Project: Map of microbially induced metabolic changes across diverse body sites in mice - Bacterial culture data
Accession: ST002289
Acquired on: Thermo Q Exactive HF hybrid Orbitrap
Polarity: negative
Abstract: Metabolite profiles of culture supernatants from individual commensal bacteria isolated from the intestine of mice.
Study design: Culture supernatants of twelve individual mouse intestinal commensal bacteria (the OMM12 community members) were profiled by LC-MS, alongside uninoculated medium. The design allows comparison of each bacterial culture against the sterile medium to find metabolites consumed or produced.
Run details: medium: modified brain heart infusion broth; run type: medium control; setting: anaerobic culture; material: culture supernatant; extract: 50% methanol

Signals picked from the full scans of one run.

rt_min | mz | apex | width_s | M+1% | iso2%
5.64 | 342.935 | 2.6e4 | 27 | - | -
5.64 | 87.015 | 2.5e4 | 7 | - | -
5.64 | 188.933 | 2.4e4 | 10 | - | -
5.64 | 87.002 | 2.3e4 | 8 | - | -
5.64 | 194.006 | 2.0e4 | 37 | - | -
5.64 | 295.923 | 1.3e4 | 25 | - | -
5.64 | 254.964 | 1.1e4 | 17 | - | -
5.65 | 342.165 | 1.0e5 | 5 | 16 | -
5.65 | 190.017 | 4.9e4 | 6 | - | -
5.65 | 482.111 | 2.5e4 | 16 | - | -
5.65 | 315.093 | 2.2e4 | 5 | - | -
5.65 | 227.078 | 2.2e4 | 5 | - | -
5.65 | 207.912 | 1.6e4 | 15 | - | -
5.65 | 112.040 | 1.3e4 | 6 | - | -
5.65 | 609.286 | 1.1e4 | 3 | - | -
5.66 | 291.097 | 4.6e4 | 5 | 14 | -
5.66 | 87.012 | 2.6e4 | 9 | - | -
5.66 | 88.013 | 1.7e4 | 7 | - | -
5.66 | 374.990 | 1.5e4 | 17 | - | -
5.66 | 231.941 | 1.1e4 | 30 | - | -
5.66 | 289.085 | 1.1e4 | 3 | - | -
5.67 | 425.202 | 5.4e4 | 5 | 21 | -
5.67 | 188.056 | 4.0e4 | 6 | - | -
5.67 | 456.208 | 4.0e4 | 4 | 15 | -
5.67 | 171.986 | 3.8e4 | 35 | - | -
5.67 | 227.049 | 3.7e4 | 4 | - | -
5.67 | 217.047 | 3.1e4 | 15 | - | -
5.67 | 404.169 | 2.9e4 | 4 | - | -
5.67 | 263.102 | 2.6e4 | 5 | - | -
5.67 | 368.192 | 2.4e4 | 4 | - | -
5.67 | 453.208 | 2.2e4 | 5 | - | -
5.67 | 110.035 | 1.6e4 | 22 | - | -
5.67 | 156.877 | 1.3e4 | 11 | - | -
5.67 | 302.925 | 1.2e4 | 26 | - | -
5.67 | 275.951 | 1.1e4 | 5 | - | -
5.67 | 160.024 | 1.1e4 | 8 | - | -
5.69 | 173.056 | 4.0e4 | 7 | - | -
5.69 | 376.150 | 3.5e4 | 3 | 20 | -
5.69 | 425.239 | 2.6e4 | 5 | 27 | -
5.69 | 188.933 | 1.9e4 | 9 | - | -
5.69 | 216.050 | 1.9e4 | 6 | - | -
5.69 | 414.197 | 1.8e4 | 4 | - | -
5.69 | 182.074 | 1.3e4 | 13 | - | -
5.70 | 257.113 | 2.4e4 | 6 | - | -
5.71 | 127.001 | 9.4e4 | 37 | - | -
5.72 | 328.150 | 9.4e4 | 4 | 14 | -
5.72 | 86.994 | 7.5e4 | 5 | - | -
5.72 | 148.954 | 1.1e4 | 19 | - | -
5.73 | 269.086 | 1.1e5 | 12 | 11 | -
5.73 | 332.124 | 7.4e4 | 4 | 15 | -
5.73 | 302.134 | 1.2e4 | 4 | - | -
5.73 | 101.980 | 1.1e4 | 28 | - | -
5.73 | 389.191 | 1.1e4 | 4 | - | -
5.74 | 86.993 | 9.2e4 | 8 | - | -
5.74 | 266.087 | 5.6e4 | 14 | - | -
5.74 | 440.101 | 4.2e4 | 29 | 15 | -
5.75 | 112.051 | 2.6e4 | 5 | - | -
5.75 | 227.076 | 2.0e4 | 12 | - | -
5.76 | 305.098 | 3.1e4 | 5 | - | -
5.78 | 163.060 | 3.3e4 | 105 | - | -
5.78 | 162.067 | 2.9e4 | 40 | - | -
5.78 | 204.050 | 1.8e4 | 7 | - | -
5.79 | 320.074 | 5.0e4 | 73 | 10 | 32
5.79 | 373.090 | 2.7e4 | 4 | - | -
5.79 | 407.139 | 2.1e4 | 5 | - | -
5.79 | 344.057 | 1.7e4 | 9 | - | -
5.79 | 450.244 | 1.7e4 | 3 | - | -
5.79 | 337.150 | 1.7e4 | 3 | - | -
5.79 | 256.058 | 1.5e4 | 7 | - | -
5.79 | 468.244 | 1.4e4 | 8 | - | -
5.79 | 233.941 | 1.2e4 | 13 | - | -
5.79 | 254.012 | 1.1e4 | 5 | - | -
5.79 | 413.239 | 1.1e4 | 5 | - | -
5.80 | 249.134 | 7.2e4 | 4 | 13 | 13
5.80 | 317.170 | 6.2e4 | 4 | - | -
5.80 | 265.131 | 5.7e4 | 4 | - | -
5.80 | 311.139 | 4.4e4 | 4 | 17 | -
5.80 | 230.152 | 4.0e4 | 4 | - | -
5.80 | 427.218 | 3.8e4 | 3 | - | -
5.80 | 329.079 | 3.5e4 | 5 | - | -
5.80 | 287.113 | 3.3e4 | 4 | - | -
5.80 | 411.233 | 3.2e4 | 3 | - | -
5.80 | 336.152 | 3.1e4 | 4 | - | -
5.80 | 515.236 | 3.1e4 | 3 | - | -
5.80 | 514.260 | 2.8e4 | 4 | - | -
5.80 | 261.108 | 2.7e4 | 6 | - | -
5.80 | 331.079 | 2.6e4 | 3 | - | -
5.80 | 481.298 | 2.3e4 | 3 | - | -
5.80 | 273.108 | 2.2e4 | 5 | - | -
5.80 | 362.134 | 2.2e4 | 3 | - | -
5.80 | 313.116 | 2.0e4 | 5 | - | -
5.80 | 267.128 | 2.0e4 | 4 | - | -
5.80 | 517.232 | 1.5e4 | 3 | - | -
5.80 | 185.165 | 1.5e4 | 4 | - | -
5.80 | 355.126 | 1.5e4 | 3 | - | -
5.80 | 365.129 | 1.4e4 | 4 | - | -
5.80 | 371.089 | 1.3e4 | 4 | - | -
5.80 | 355.027 | 1.2e4 | 5 | - | -
5.80 | 335.181 | 1.2e4 | 3 | - | -
5.80 | 375.085 | 1.1e4 | 5 | - | -
